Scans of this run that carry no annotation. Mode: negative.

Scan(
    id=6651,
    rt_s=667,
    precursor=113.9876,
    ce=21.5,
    mz_values=[57.0330, 68.9942, 69.9976, 97.9298, 113.9877],
    intensity_values=[32, 999, 840, 472, 204]
)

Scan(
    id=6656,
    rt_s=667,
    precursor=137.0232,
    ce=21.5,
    mz_values=[93.0331, 108.0202, 137.0233],
    intensity_values=[999, 115, 934]
)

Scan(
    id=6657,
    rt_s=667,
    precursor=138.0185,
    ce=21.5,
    mz_values=[68.0926, 108.0203, 138.0185],
    intensity_values=[31, 93, 999]
)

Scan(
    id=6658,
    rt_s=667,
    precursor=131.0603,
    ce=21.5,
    mz_values=[85.0643, 87.0436, 95.8557, 98.9383, 99.9243, 113.9249, 131.0603],
    intensity_values=[44, 130, 24, 26, 226, 739, 999]
)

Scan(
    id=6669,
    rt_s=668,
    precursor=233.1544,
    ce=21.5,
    mz_values=[77.0570, 83.0485, 108.8564, 173.8073, 233.1542],
    intensity_values=[7, 18, 7, 9, 999]
)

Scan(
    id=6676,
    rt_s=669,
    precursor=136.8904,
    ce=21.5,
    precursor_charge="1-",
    mz_values=[54.6073, 62.7038, 93.0331, 97.2663, 124.3983, 126.7676, 136.8906],
    intensity_values=[40, 35, 501, 159, 47, 42, 999]
)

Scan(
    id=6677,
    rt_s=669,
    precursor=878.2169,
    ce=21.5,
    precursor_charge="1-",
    mz_values=[74.9892, 75.9605, 82.9374, 91.0206, 92.0200, 92.9996, 115.9194, 144.8439, 149.0087, 158.9740, 161.8002, 163.0321, 165.0399, 166.0402, 219.0740, 223.0281, 224.0285, 239.0593, 240.0605, 297.0484, 298.0471, 313.0786, 314.0791, 321.2159, 350.4231, 539.0335, 848.5861],
    intensity_values=[57, 23, 23, 999, 53, 33, 40, 30, 26, 70, 23, 34, 785, 118, 38, 716, 254, 649, 254, 100, 46, 67, 38, 23, 22, 23, 22]
)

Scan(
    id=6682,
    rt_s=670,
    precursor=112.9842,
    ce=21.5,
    mz_values=[68.9942, 69.6209, 112.9842],
    intensity_values=[999, 25, 100]
)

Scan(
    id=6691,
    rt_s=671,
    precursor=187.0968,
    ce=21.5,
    mz_values=[68.0736, 99.9244, 125.0958, 142.8970, 143.8978, 158.8923, 159.8924, 187.0968],
    intensity_values=[23, 51, 417, 111, 118, 166, 198, 999]
)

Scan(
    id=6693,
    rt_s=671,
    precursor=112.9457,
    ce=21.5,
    mz_values=[68.9942],
    intensity_values=[999]
)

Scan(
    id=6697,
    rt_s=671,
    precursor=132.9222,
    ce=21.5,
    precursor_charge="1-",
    mz_values=[100.9321, 115.9193, 116.9193, 132.9221],
    intensity_values=[65, 999, 41, 169]
)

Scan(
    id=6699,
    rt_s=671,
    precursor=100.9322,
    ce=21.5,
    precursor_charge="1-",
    mz_values=[69.0285, 100.9321],
    intensity_values=[7, 999]
)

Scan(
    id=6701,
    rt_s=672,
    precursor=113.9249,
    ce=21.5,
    mz_values=[59.0487, 68.9943, 69.9976, 70.0653, 97.9298, 113.9249],
    intensity_values=[27, 630, 614, 21, 108, 999]
)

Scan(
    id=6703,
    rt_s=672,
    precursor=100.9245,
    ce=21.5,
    mz_values=[54.8908, 100.9246],
    intensity_values=[23, 999]
)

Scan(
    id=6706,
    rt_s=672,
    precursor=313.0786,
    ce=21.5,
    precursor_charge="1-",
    mz_values=[55.0090, 67.0847, 75.0072, 76.0601, 91.0206, 196.1357],
    intensity_values=[49, 53, 385, 53, 999, 58]
)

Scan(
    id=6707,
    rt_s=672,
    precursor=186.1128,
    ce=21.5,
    mz_values=[68.9189, 100.0596, 111.9198, 119.1612, 125.0958, 138.9328, 142.8967, 158.8920, 169.0841, 186.1127],
    intensity_values=[999, 34, 33, 37, 449, 30, 48, 145, 39, 770]
)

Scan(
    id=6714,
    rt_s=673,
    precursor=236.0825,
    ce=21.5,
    mz_values=[91.9298, 103.9188, 174.0080, 176.0244, 178.0400, 190.9282, 194.0361, 220.0428, 236.0844],
    intensity_values=[278, 163, 234, 691, 999, 110, 134, 103, 182]
)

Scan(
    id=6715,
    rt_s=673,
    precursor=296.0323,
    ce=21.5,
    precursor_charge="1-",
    mz_values=[56.9703, 101.8527, 296.0320],
    intensity_values=[21, 23, 999]
)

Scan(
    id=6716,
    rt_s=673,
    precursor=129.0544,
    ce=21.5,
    mz_values=[62.0464, 63.9771, 70.0319, 70.0363, 84.9837, 85.0280],
    intensity_values=[141, 163, 573, 999, 566, 314]
)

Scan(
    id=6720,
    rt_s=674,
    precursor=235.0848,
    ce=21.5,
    mz_values=[51.0706, 90.9320, 134.1387, 145.0153, 146.9584, 176.0249, 231.0809],
    intensity_values=[202, 514, 169, 999, 360, 356, 177]
)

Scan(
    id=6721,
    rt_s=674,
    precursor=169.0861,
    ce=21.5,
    mz_values=[58.9642, 71.0488, 97.0644, 123.9613, 125.0594, 125.0958, 132.1531, 169.0858],
    intensity_values=[98, 93, 120, 91, 189, 999, 99, 521]
)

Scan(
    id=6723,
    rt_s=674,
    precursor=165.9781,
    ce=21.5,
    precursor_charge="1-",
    mz_values=[57.9746, 134.0056, 165.9780],
    intensity_values=[5, 10, 999]
)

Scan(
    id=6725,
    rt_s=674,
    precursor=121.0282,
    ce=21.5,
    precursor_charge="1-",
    mz_values=[70.2984, 115.3254, 121.0282],
    intensity_values=[371, 45, 999]
)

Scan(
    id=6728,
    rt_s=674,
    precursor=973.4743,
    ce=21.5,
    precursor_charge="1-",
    mz_values=[90.9321, 91.9297, 92.9997, 102.9322, 103.9296, 105.9450, 124.1581, 146.9222, 147.9200, 148.9378, 149.9357, 163.0323, 171.9959, 179.1814, 192.9278, 193.9260, 361.9247, 380.3159, 417.2978, 579.1899, 587.3395, 761.2068],
    intensity_values=[144, 125, 23, 39, 26, 39, 22, 353, 210, 40, 999, 111, 21, 28, 261, 721, 22, 22, 25, 24, 29, 25]
)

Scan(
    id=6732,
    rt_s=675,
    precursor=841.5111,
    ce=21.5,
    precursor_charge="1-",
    mz_values=[61.9868, 69.0313, 163.0319, 247.8687, 267.0602, 490.6515, 841.5143],
    intensity_values=[90, 419, 25, 17, 19, 18, 999]
)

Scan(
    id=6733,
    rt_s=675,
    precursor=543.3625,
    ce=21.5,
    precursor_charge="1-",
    mz_values=[162.0243, 163.0324, 209.8626, 245.0750, 515.3677, 525.3528, 543.3597],
    intensity_values=[85, 575, 47, 240, 161, 106, 999]
)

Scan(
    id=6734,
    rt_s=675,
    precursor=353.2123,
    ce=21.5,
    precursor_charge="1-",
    mz_values=[54.2776, 67.6002, 69.4828, 71.1568, 71.1619, 71.1657, 71.1690, 71.1736, 78.7289, 79.1882, 113.1280, 188.3912, 353.2125],
    intensity_values=[26, 26, 33, 31, 112, 57, 45, 30, 33, 26, 33, 28, 999]
)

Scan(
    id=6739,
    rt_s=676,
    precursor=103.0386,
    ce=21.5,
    mz_values=[57.0331, 59.0486, 100.9242, 101.1040, 103.0388],
    intensity_values=[999, 174, 175, 92, 276]
)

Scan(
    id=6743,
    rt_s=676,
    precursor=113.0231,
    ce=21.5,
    mz_values=[68.9942],
    intensity_values=[999]
)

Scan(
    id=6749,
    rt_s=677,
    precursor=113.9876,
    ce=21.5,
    mz_values=[68.9942, 69.9976, 97.9299, 113.9875],
    intensity_values=[999, 853, 197, 173]
)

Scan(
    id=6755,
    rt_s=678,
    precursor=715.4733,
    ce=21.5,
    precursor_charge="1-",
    mz_values=[163.0326, 167.9490, 219.1571, 279.2336, 279.8395, 280.2361, 357.1652, 375.1748, 431.1983, 449.2092, 708.4155, 715.4734],
    intensity_values=[142, 31, 71, 86, 35, 81, 99, 79, 87, 53, 38, 999]
)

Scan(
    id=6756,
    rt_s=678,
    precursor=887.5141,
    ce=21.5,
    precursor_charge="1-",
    mz_values=[68.9943, 112.9842, 163.0327],
    intensity_values=[141, 999, 38]
)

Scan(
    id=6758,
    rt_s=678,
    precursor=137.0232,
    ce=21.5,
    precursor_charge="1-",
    mz_values=[84.9800, 93.0330, 137.0232],
    intensity_values=[75, 774, 999]
)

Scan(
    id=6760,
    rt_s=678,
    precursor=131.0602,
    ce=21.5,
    mz_values=[58.9239, 77.1090, 85.0644, 87.0438, 99.9243, 113.9250, 131.0603],
    intensity_values=[24, 26, 52, 101, 61, 183, 999]
)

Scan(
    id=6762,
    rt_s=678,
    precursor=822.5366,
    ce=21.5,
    mz_values=[69.0498, 69.0540, 163.0326, 164.0353, 175.7952, 227.7859, 233.7308, 253.0931, 277.2172, 278.2205, 279.2235, 280.2257, 396.2527, 570.3208, 762.5100],
    intensity_values=[355, 959, 781, 158, 54, 51, 55, 88, 813, 999, 500, 185, 61, 78, 79]
)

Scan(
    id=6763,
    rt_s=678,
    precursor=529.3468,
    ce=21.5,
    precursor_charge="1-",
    mz_values=[109.0231, 163.0325, 205.0438, 215.0648, 217.0439, 231.0558, 259.0547, 312.3517, 354.1201, 501.3515, 529.3461],
    intensity_values=[65, 999, 298, 209, 245, 59, 592, 72, 54, 131, 630]
)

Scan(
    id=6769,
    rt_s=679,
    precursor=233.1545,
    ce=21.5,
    mz_values=[67.0227, 83.0484, 188.9429, 233.1542],
    intensity_values=[7, 21, 10, 999]
)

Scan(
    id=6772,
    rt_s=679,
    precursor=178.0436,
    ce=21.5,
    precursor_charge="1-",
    mz_values=[69.0114, 90.8789, 110.1102, 134.9859, 162.0247, 178.0435],
    intensity_values=[999, 46, 38, 43, 355, 547]
)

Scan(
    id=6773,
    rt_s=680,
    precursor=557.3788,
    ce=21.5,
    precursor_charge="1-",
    mz_values=[61.9294, 61.9323, 147.0555, 163.0324, 269.1231, 324.6922, 529.3832, 557.3785],
    intensity_values=[23, 65, 56, 245, 21, 24, 101, 999]
)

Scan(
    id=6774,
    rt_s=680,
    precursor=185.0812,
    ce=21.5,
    mz_values=[86.9427, 125.0956, 131.1585, 140.8984, 141.0911, 156.8937, 185.0813],
    intensity_values=[106, 172, 134, 270, 999, 660, 686]
)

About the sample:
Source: Solanum lycopersicum
Acquired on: Thermo Q Exactive Plus Orbitrap
Sample: extract: isopropanol/chloroform/methanol lipid extraction; method: C30 reversed phase, negative mode; material: roots; treatment: control (no waterlogging); strain: Moneymaker; chromatography: Reversed phase; Thermo Accucore C30 (150 x 2.1mm,2.6um)
Title: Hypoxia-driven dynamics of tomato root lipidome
